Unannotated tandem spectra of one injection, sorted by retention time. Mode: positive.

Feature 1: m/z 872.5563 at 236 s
Mz <- c(89.060, 131.076, 133.088, 175.103, 177.113, 263.153, 309.191, 353.224, 615.304, 855.511)
int <- c(73, 13, 100, 11, 70, 13, 20, 21, 15, 31)

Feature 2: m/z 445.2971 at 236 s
Mz <- c(89.060, 90.064, 133.087, 144.077, 166.091, 177.113, 178.117, 210.116, 221.139, 240.109)
int <- c(54, 15, 100, 47, 28, 76, 14, 13, 27, 24)

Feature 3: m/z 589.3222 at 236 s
Mz <- c(89.061, 117.095, 133.086, 177.115, 199.097, 227.180, 578.314, 586.037, 586.301, 586.810)
int <- c(30, 38, 100, 65, 20, 22, 25, 19, 80, 34)

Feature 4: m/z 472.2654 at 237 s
Mz <- c(89.061, 133.086, 144.078, 166.091, 177.113, 188.104, 229.156, 469.249, 469.751, 470.247)
int <- c(57, 82, 47, 30, 24, 18, 20, 100, 86, 23)

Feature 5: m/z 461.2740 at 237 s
Mz <- c(89.060, 102.068, 124.081, 133.087, 134.092, 144.078, 166.091, 177.113, 188.104, 221.139)
int <- c(75, 8, 7, 100, 10, 46, 16, 52, 11, 11)

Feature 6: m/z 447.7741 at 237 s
Mz <- c(73.029, 80.055, 87.044, 89.061, 102.069, 124.081, 133.087, 144.078, 146.095, 177.113)
int <- c(10, 12, 10, 92, 37, 28, 100, 9, 14, 49)

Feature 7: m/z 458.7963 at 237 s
Mz <- c(89.060, 102.068, 124.081, 133.087, 144.078, 166.091, 177.113, 188.104, 221.139, 457.235)
int <- c(99, 13, 12, 100, 43, 14, 58, 11, 12, 11)

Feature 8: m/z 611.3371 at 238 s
Mz <- c(89.060, 113.061, 133.083, 177.113, 331.186, 349.182, 608.321, 608.804, 609.321)
int <- c(44, 26, 33, 28, 26, 32, 100, 37, 34)

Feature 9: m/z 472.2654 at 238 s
Mz <- c(89.061, 133.087, 144.078, 166.091, 177.113, 188.104, 229.157, 469.249, 469.751, 470.251)
int <- c(48, 58, 53, 37, 39, 20, 45, 100, 59, 30)

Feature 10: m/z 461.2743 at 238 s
Mz <- c(87.045, 89.061, 102.070, 124.081, 133.087, 144.078, 166.091, 177.113, 188.102, 221.140)
int <- c(6, 79, 7, 9, 100, 59, 17, 55, 7, 8)

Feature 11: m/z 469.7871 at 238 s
Mz <- c(89.061, 122.065, 124.081, 133.087, 144.077, 166.092, 177.114, 188.105, 210.120, 221.141)
int <- c(62, 7, 8, 100, 47, 37, 39, 31, 9, 11)

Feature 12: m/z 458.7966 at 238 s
Mz <- c(89.060, 124.081, 133.087, 134.090, 144.077, 155.099, 166.091, 177.113, 221.139, 457.232)
int <- c(85, 12, 100, 10, 28, 18, 12, 52, 12, 12)

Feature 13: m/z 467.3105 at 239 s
Mz <- c(89.060, 122.064, 133.087, 144.078, 166.090, 177.113, 188.104, 221.141, 262.133, 447.242)
int <- c(84, 10, 100, 60, 64, 79, 22, 29, 9, 10)

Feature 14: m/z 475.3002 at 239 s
Mz <- c(73.029, 89.061, 102.069, 120.081, 133.086, 229.154, 472.259, 472.758, 473.262, 473.757)
int <- c(7, 23, 8, 8, 10, 21, 100, 79, 22, 6)

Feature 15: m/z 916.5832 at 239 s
Mz <- c(89.060, 133.086, 177.113, 221.142, 353.219, 443.273, 485.298, 899.544)
int <- c(49, 94, 41, 31, 40, 26, 35, 100)

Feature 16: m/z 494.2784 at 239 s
Mz <- c(89.060, 133.086, 144.078, 166.091, 177.113, 188.104, 221.141, 491.262, 491.764, 492.266)
int <- c(70, 77, 58, 54, 46, 29, 21, 100, 69, 35)

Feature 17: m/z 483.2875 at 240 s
Mz <- c(89.060, 102.069, 133.087, 134.090, 144.078, 155.100, 166.091, 177.113, 188.104, 221.140)
int <- c(65, 10, 100, 8, 52, 10, 29, 60, 12, 21)

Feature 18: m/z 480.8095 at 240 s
Mz <- c(89.060, 102.069, 124.082, 133.087, 144.077, 166.090, 177.113, 188.102, 221.138, 479.245)
int <- c(89, 11, 10, 100, 40, 24, 50, 14, 15, 14)

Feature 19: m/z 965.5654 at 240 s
Mz <- c(133.086, 175.103, 177.112, 178.115, 204.088, 961.624, 962.567, 965.551)
int <- c(4, 1, 3, 1, 1, 2, 1, 100)

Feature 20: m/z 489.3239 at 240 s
Mz <- c(89.061, 131.072, 133.087, 144.077, 166.092, 177.114, 188.104, 210.117, 221.139, 232.131)
int <- c(62, 9, 100, 49, 47, 53, 20, 13, 13, 11)

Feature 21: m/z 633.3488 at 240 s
Mz <- c(89.061, 133.088, 177.114, 199.098, 221.143, 331.173, 619.389, 630.337, 630.833, 633.341)
int <- c(21, 33, 20, 10, 9, 10, 10, 12, 14, 100)

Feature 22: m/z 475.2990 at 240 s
Mz <- c(70.066, 73.029, 87.044, 89.060, 102.068, 120.082, 133.088, 229.156, 472.255, 472.759)
int <- c(18, 39, 27, 100, 26, 39, 62, 70, 50, 51)

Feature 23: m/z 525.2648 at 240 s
Mz <- c(480.241, 491.262, 492.253, 494.275, 494.769, 495.268, 502.254, 502.753, 503.252, 503.755)
int <- c(42, 18, 12, 100, 54, 12, 91, 37, 19, 14)

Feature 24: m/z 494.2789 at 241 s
Mz <- c(89.060, 102.069, 124.081, 133.087, 144.078, 166.091, 177.113, 188.103, 491.262, 491.765)
int <- c(67, 16, 14, 100, 25, 25, 50, 13, 70, 24)

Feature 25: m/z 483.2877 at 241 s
Mz <- c(87.046, 89.060, 102.069, 124.082, 133.087, 144.078, 166.091, 177.113, 188.104, 221.141)
int <- c(8, 64, 10, 9, 100, 44, 27, 63, 17, 23)

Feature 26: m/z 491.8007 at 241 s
Mz <- c(89.061, 102.068, 124.082, 133.087, 144.078, 155.100, 166.091, 177.114, 188.105, 221.139)
int <- c(80, 31, 20, 100, 22, 11, 16, 31, 10, 8)

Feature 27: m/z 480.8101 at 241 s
Mz <- c(89.060, 122.063, 133.087, 144.078, 166.091, 177.113, 188.104, 221.139, 232.131, 479.248)
int <- c(63, 7, 100, 43, 31, 61, 12, 20, 7, 16)

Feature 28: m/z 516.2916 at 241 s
Mz <- c(89.061, 133.087, 144.077, 166.091, 177.114, 188.104, 221.140, 513.276, 513.777, 514.278)
int <- c(49, 66, 51, 56, 45, 34, 18, 100, 57, 28)

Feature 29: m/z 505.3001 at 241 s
Mz <- c(89.060, 133.087, 134.091, 144.078, 155.099, 166.091, 177.113, 188.104, 210.117, 221.141)
int <- c(63, 100, 7, 51, 6, 32, 51, 17, 8, 16)

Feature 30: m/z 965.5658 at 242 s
Mz <- c(964.829, 965.549, 965.935)
int <- c(5, 100, 4)

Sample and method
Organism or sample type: Homo sapiens
Mass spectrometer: maXis
Study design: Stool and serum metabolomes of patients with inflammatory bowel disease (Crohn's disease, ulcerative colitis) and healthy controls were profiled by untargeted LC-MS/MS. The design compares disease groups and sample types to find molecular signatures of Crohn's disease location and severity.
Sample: material: feces; clinical group: Crohn's disease
Dataset: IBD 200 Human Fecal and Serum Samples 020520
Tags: human, fecal, IBD
